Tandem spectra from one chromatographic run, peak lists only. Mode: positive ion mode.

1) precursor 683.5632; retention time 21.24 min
intense: 625.5455. moderate: 294.1711,296.1840. faint: 172.0523,210.1546,277.2345,280.1378,292.2270,312.2143,354.2711,386.2691,542.3599,589.5272,596.2816,607.5747,624.5244,638.1201,647.5132,665.4243.

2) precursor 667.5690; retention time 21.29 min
intense: 591.5912,609.1593,609.8504,649.3566. moderate: 294.2139,327.0613,329.1560,330.2122,331.4109,544.1401,558.5921,583.1085,622.7001,623.5260,631.3422,650.5405. faint: 212.2226,228.1118,292.3369,296.1364,491.4865,533.4351.

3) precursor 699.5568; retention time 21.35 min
intense: 641.4800. moderate: 601.4722,623.5698,699.5570. faint: 184.0438,279.2527,293.3036,310.2454,346.2210,420.3505,495.5287,514.1945,524.8257,528.4458,558.4189,598.3162,609.3348,612.3334,639.3524,656.3041,681.4376,682.5167.

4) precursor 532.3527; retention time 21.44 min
intense: 375.1708. moderate: 431.2334. faint: 252.1565,319.1085,487.2960.

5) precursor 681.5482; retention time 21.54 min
intense: 623.5989,636.3347. moderate: 201.1195,257.2494,292.2101,310.3820,385.1633,444.8801,465.3665,475.7358,509.2781,593.1541,663.3915. faint: 183.9929,298.2685,311.1222,313.1935,397.1029,401.3953,447.3459,531.5966,566.3900.

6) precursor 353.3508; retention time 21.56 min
intense: 281.1693,335.4172,336.2957. moderate: 245.2585,263.2166. faint: 135.0744,161.0921,163.0449,171.1277,175.1382,216.1723,226.9243,235.1185,236.0969,239.1785,253.0716,265.1371,275.2104,287.2145,290.2886,291.3293,297.6799.

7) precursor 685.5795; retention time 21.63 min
intense: 429.1946,430.1779. moderate: 627.6750,667.4199. faint: 282.3124,295.2183,298.0819,341.0986,342.3167,406.4089,500.4235,514.4429,544.3116,587.5195,592.4306,598.3850,600.2126,607.5629,624.4101,625.3932,642.3766,653.5480.

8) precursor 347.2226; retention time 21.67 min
intense: 330.1841. moderate: 205.9925,264.1040. faint: 144.1519,170.0323,204.0735,265.1522,331.1587.

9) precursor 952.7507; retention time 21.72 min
intense: 934.6067,952.7616. moderate: 647.5284,648.5447,766.7017,893.4978,894.7133,935.4468. faint: 294.2086,506.4320,519.4500,520.4220,563.4694,623.5397,704.1763,781.7089,811.6133,853.8302,865.7522,868.2550,892.5128,921.2240.

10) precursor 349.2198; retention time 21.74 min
intense: 332.1921. moderate: 208.0117,266.0827. faint: 170.0965,206.0821,265.1071,267.1008,331.2831,333.1697.

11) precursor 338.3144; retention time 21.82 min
intense: 321.2440. moderate: 303.3452,320.3489. faint: 124.0035,137.1196,165.1374,190.9911,201.1264,207.2523,213.1013,263.7216,279.2424,281.1604,285.2070,293.2162,296.1147.

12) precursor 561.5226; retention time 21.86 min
intense: 543.4376,544.3804. moderate: 246.1762,281.2620,311.1634,313.3530,333.2285,339.3314,429.2097,431.2079,439.3451,473.8318,487.2047,501.3723,503.4297,505.5587,532.1653. faint: 236.0333,355.2495,419.2763,445.2556,502.3045.

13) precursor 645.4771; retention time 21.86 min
intense: 278.1352,645.4777. moderate: 236.1248,306.1663. faint: 165.1117,194.1143,206.1144,220.1299,222.1089,234.1089,248.1244,250.1404,262.1768,266.1354,292.1509,318.2392,332.2181,334.2340,336.2495,348.2133,350.2287,477.3282.

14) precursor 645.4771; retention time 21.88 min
intense: 318.3167,319.2079,332.1748,334.1822,474.4779,477.2508,488.2668,491.3216,543.4774,627.5975. moderate: 227.1933,350.2756,367.1913,390.1522,472.3919,503.3026,531.4428,583.4416,609.6301,613.5306,628.5448.

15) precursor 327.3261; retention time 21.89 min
intense: 282.3496,309.2478. moderate: 133.0789,213.0726,255.1354. faint: 105.1335,168.0077,185.1764,211.2571,226.1693,235.2756,245.2886,251.1697,253.2065,261.1780,264.3186,266.9793,271.1150,283.2785,284.1151,292.2644,299.2798.

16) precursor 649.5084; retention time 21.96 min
intense: 194.1142,649.5089. moderate: 206.1142,220.1299,236.1249,280.1507,336.2496. faint: 180.0990,208.1298,221.1330,222.1091,224.1243,250.1400,318.2390,320.2550,334.2341,350.2299,352.2453,491.3799,504.4006,505.3957,506.4146.

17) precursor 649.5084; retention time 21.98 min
intense: 352.3259,425.2450,575.4675,589.2325,593.3624,632.4522. moderate: 236.0949,250.1069,324.1713,336.2531,349.3727,353.7081,381.2421,382.1425,383.2301,397.4660,450.4280,491.9271,537.1700,590.5031,594.4566,631.4226.

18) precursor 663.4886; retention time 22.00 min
intense: 607.4601. faint: 209.9268,224.1940,265.1866,324.2188,367.2760,490.4662,492.4341,521.5208,533.5958,551.4131,565.5742,579.3605,600.0933,614.2918,625.6666,627.6643,628.7730,631.6937,635.3760,644.8791,646.1805.

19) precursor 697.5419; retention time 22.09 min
intense: 637.3106,639.4552. moderate: 294.1898,296.2515,599.4857,665.5007. faint: 172.0907,198.0466,226.1100,256.1186,279.1876,280.1816,326.2111,354.2577,400.3740,577.5324,589.4797,607.5043,621.4290,638.6043,679.3824,680.3925.

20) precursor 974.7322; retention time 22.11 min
intense: 194.1142,220.1300,280.1507. moderate: 206.1144,250.1403,350.2287. faint: 94.0261,150.0880,151.0963,165.1118,224.1236,233.1374,234.1463,236.1249,248.1244,278.1345,318.2402,320.2555,334.2344,352.2440,502.4342,659.2839.

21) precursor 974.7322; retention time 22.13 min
intense: 637.2990. moderate: 280.1818,316.0375,320.2211,575.4669,577.4139,582.2869,656.6046,690.3507,728.3394,749.5945,826.7145,852.4443,887.4294,925.6986,945.5544. faint: 555.2284,581.3223,638.0383,657.4056,659.4722,883.5811.

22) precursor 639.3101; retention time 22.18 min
intense: 583.2477. moderate: 526.1827,527.1852,582.2449. faint: 337.0231,338.0260,339.0279,393.0851,394.0885,395.0909,470.1203,471.1227,639.3106.

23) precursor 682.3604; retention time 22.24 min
intense: 582.2450. moderate: 581.2401,638.3072. faint: 525.1829,526.1810,637.3065.

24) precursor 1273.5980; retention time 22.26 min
intense: 637.2971. moderate: 581.2599. faint: 525.2028,638.0276.

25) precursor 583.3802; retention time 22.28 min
intense: 527.1851. moderate: 338.0262,339.0277,394.0886,395.0908,471.1224,526.1824. faint: 147.1164,148.1198,239.0461,240.0492,337.0228,393.0852,470.1196.

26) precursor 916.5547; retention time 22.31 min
intense: 525.1782,581.2405. moderate: 337.0224,393.0848. faint: 147.1163,184.0728,239.0473,469.1150,637.2998.

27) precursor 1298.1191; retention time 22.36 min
intense: 659.3837,660.5147,661.5084.

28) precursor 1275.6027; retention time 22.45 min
intense: 637.2833,638.3353,639.3804. moderate: 581.2322,582.2864,583.3576. faint: 469.2193,525.1995,526.2133,527.2916.

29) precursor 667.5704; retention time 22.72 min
intense: 296.1548,591.5369,609.4374. moderate: 256.2000,261.1996,278.2329,279.2408,294.1754,370.2900. faint: 172.0378,259.1527,276.1227,277.2284,280.2798,295.2599,312.2126,330.2947,354.4360,573.5146,610.0596,622.3483,637.3236.

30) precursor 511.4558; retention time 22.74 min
intense: 399.1729,453.1835,462.9882,494.2641. moderate: 125.0182,144.9998,295.1919,342.2831,431.2521.

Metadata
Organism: Mus musculus
Mass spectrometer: LTQ Orbitrap Velos
Extract: MPLEx chloroform/methanol, lipid phase
Strain: C57BL/6J
Time: 6 days
Treatment: mock (PBS)
Material: brain cortex
Method: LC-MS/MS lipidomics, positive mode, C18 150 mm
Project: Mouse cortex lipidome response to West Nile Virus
